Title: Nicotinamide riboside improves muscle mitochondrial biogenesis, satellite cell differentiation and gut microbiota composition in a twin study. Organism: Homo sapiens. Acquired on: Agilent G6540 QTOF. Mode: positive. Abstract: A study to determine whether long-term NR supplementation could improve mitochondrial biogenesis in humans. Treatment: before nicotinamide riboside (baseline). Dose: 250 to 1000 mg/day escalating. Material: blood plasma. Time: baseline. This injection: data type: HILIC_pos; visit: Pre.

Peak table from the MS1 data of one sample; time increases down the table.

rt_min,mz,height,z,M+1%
2.29,528.431,4.0e2,-,-
2.30,299.140,7.7e2,-,-
2.31,708.497,4.6e2,-,-
2.31,300.201,4.1e2,-,-
2.31,227.211,3.7e2,-,-
2.32,466.299,8.7e2,-,-
2.32,262.254,6.4e2,-,-
2.32,199.181,4.4e2,-,-
2.32,454.377,4.2e2,-,-
2.32,408.332,4.1e2,-,-
2.32,210.160,4.1e2,-,-
2.33,257.222,6.8e2,-,-
2.33,365.345,6.3e2,-,-
2.33,237.233,6.1e2,-,-
2.33,272.231,5.6e2,-,-
2.33,488.277,4.4e2,-,-
2.34,208.169,4.1e2,-,-
2.34,398.374,3.9e2,-,-
2.34,116.082,3.8e2,-,-
2.35,312.157,6.2e2,-,-
2.35,195.149,5.8e2,-,-
2.35,601.467,4.0e2,-,-
2.35,158.069,3.9e2,-,-
2.35,334.305,3.8e2,-,-
2.36,250.144,1.1e3,-,-
2.36,157.133,6.8e2,-,-
2.36,90.935,6.0e2,-,-
2.36,206.190,3.8e2,-,-
2.36,170.129,3.8e2,-,-
2.37,439.382,1.4e3,-,-
2.37,484.304,6.2e2,-,-
2.37,213.143,4.9e2,-,-
2.38,282.279,7.3e2,-,-
2.38,174.127,5.6e2,-,-
2.38,410.350,4.6e2,-,-
2.38,429.339,3.9e2,-,-
2.39,276.197,1.1e3,-,-
2.39,497.343,7.4e2,-,-
2.39,396.353,4.3e2,-,-
2.40,226.178,9.6e2,-,-
2.40,347.315,4.6e2,-,-
2.40,518.320,4.5e2,-,-
2.41,227.174,1.2e3,-,-
2.41,198.158,4.8e2,-,-
2.41,675.668,4.1e2,-,-
2.42,280.238,4.3e2,-,-
2.42,155.081,4.3e2,-,-
2.42,309.300,4.3e2,-,-
2.43,312.155,5.0e2,-,-
2.43,251.184,4.9e2,-,-
2.44,312.325,1.3e3,-,-
2.44,498.398,5.4e2,-,-
2.44,213.139,4.6e2,-,-
2.45,199.133,6.8e2,-,-
2.45,158.964,5.7e2,-,-
2.45,394.317,4.0e2,-,-
2.45,675.677,4.0e2,-,-
2.46,325.200,5.5e2,-,-
2.46,422.347,4.7e2,-,-
2.46,222.112,4.2e2,-,-
2.47,326.145,8.8e2,-,-
2.47,153.138,7.4e2,-,-
2.47,136.050,4.5e2,-,-
2.47,155.117,4.5e2,-,-
2.47,609.363,4.4e2,-,-
2.47,515.413,4.3e2,-,-
2.47,346.132,4.2e2,-,-
2.47,148.112,3.9e2,-,-
2.48,538.540,7.3e2,-,-
2.48,322.287,6.7e2,-,-
2.48,428.384,6.2e2,-,-
2.49,454.375,5.7e2,-,-
2.49,131.162,5.6e2,-,-
2.49,119.089,4.9e2,-,-
2.49,406.330,3.7e2,-,-
2.50,158.118,1.3e3,-,-
2.50,336.314,9.0e2,-,-
2.50,214.181,4.8e2,-,-
2.50,229.118,4.0e2,-,-
2.51,226.182,8.1e2,-,-
2.51,565.566,7.6e2,-,-
2.51,334.135,4.0e2,-,-
2.53,203.064,7.0e2,-,-
2.53,181.170,6.0e2,-,-
2.53,257.224,5.6e2,-,-
2.53,128.079,4.6e2,-,-
2.53,488.298,3.7e2,-,-
2.54,782.570,4.8e2,-,-
2.55,272.232,6.3e2,-,-
2.55,243.205,4.7e2,-,-
2.56,260.150,1.6e3,1,17
2.56,300.201,5.3e2,-,-
2.56,283.175,4.7e2,-,-
2.56,155.119,3.8e2,-,-
2.57,319.285,5.3e2,-,-
2.57,325.206,4.4e2,-,-
2.57,199.182,4.0e2,-,-
2.58,359.125,1.0e3,-,-
2.58,279.171,7.3e2,-,-
2.58,601.472,6.1e2,-,-
2.58,158.066,5.9e2,-,-
2.58,210.163,5.4e2,-,-
2.58,105.041,4.6e2,-,-
2.58,385.353,4.3e2,-,-
2.58,398.374,3.9e2,-,-
2.59,64.016,1.9e3,-,-
2.59,302.199,1.6e3,-,-
2.59,259.014,5.8e2,-,-
2.59,150.127,4.7e2,-,-
2.59,497.344,4.2e2,-,-
2.59,244.263,3.9e2,-,-
2.60,122.081,1.3e3,-,-
2.60,358.093,7.9e2,-,-
2.60,391.343,7.1e2,-,-
2.60,386.123,5.8e2,-,-
2.60,710.209,4.1e2,-,-
2.60,161.065,3.9e2,-,-
2.60,337.316,3.7e2,-,-
2.61,178.089,1.2e3,-,-
2.61,142.097,7.2e2,-,-
2.61,428.385,6.2e2,-,-
2.61,195.185,5.1e2,-,-
2.61,330.099,4.4e2,-,-
2.62,190.050,1.6e3,-,-
2.62,483.408,1.5e3,-,-
2.62,382.379,8.8e2,-,-
2.62,111.092,4.0e2,-,-
2.62,147.055,3.9e2,-,-
2.63,381.340,7.3e2,-,-
2.63,131.161,4.5e2,-,-
2.63,313.098,4.2e2,-,-
2.64,171.149,5.6e2,-,-
2.64,242.223,5.5e2,-,-
2.64,288.088,4.7e2,-,-
2.64,484.386,4.6e2,-,-
2.64,349.294,4.2e2,-,-
2.65,226.159,1.3e3,-,-
2.65,143.118,9.9e2,-,-
2.65,158.117,7.8e2,-,-
2.65,429.338,4.5e2,-,-
2.65,172.132,4.2e2,-,-
2.66,231.085,1.2e3,-,-
2.66,218.139,6.0e2,-,-
2.67,209.102,1.2e3,-,-
2.67,276.195,1.0e3,-,-
2.67,226.128,6.0e2,-,-
2.67,210.159,4.8e2,-,-
2.67,123.055,4.2e2,-,-
2.67,665.460,3.8e2,-,-
2.68,226.178,8.3e2,-,-
2.68,354.339,5.1e2,-,-
2.69,174.998,8.6e2,-,-
2.69,285.298,7.8e2,-,-
2.69,322.284,6.4e2,-,-
2.69,659.513,5.3e2,-,-
2.70,299.140,8.0e2,-,-
2.70,153.139,4.7e2,-,-
2.70,141.102,3.8e2,-,-
2.71,425.367,8.5e2,-,-
2.71,392.342,4.0e2,-,-
2.72,155.117,4.6e2,-,-
2.72,520.338,4.4e2,-,-
2.73,146.117,6.1e2,-,-
2.73,309.299,4.9e2,-,-
2.74,336.314,9.7e2,-,-
2.74,192.102,9.1e2,-,-
2.74,454.375,5.2e2,-,-
2.74,157.170,4.6e2,-,-
2.75,114.055,1.1e3,-,-
2.75,257.221,5.6e2,-,-
2.76,497.341,4.2e2,-,-
2.77,318.191,1.1e3,-,-
2.77,312.160,5.7e2,-,-
2.77,114.091,5.3e2,-,-
2.78,105.954,1.7e3,-,-
2.78,156.113,5.1e2,-,-
2.79,347.315,6.0e2,-,-
2.79,280.238,4.7e2,-,-
2.80,137.045,6.1e2,-,-
2.80,193.143,5.4e2,-,-
2.80,601.470,5.3e2,-,-
2.80,651.532,4.9e2,-,-
2.81,158.118,1.3e3,-,-
2.81,428.383,5.9e2,-,-
2.81,144.102,4.6e2,-,-
2.81,498.403,3.8e2,-,-
2.82,213.196,5.7e2,-,-
2.82,181.133,5.0e2,-,-
2.82,274.016,4.7e2,-,-
2.82,398.373,4.0e2,-,-
2.83,909.546,1.2e3,-,-
2.83,688.521,6.1e2,-,-
2.83,316.321,6.0e2,-,-
2.83,931.527,5.8e2,-,-
2.83,585.476,5.5e2,-,-
2.83,887.567,5.3e2,-,-
2.83,710.207,3.9e2,-,-
2.83,911.557,3.9e2,-,-
2.84,282.281,8.2e2,-,-
2.84,243.134,7.1e2,-,-
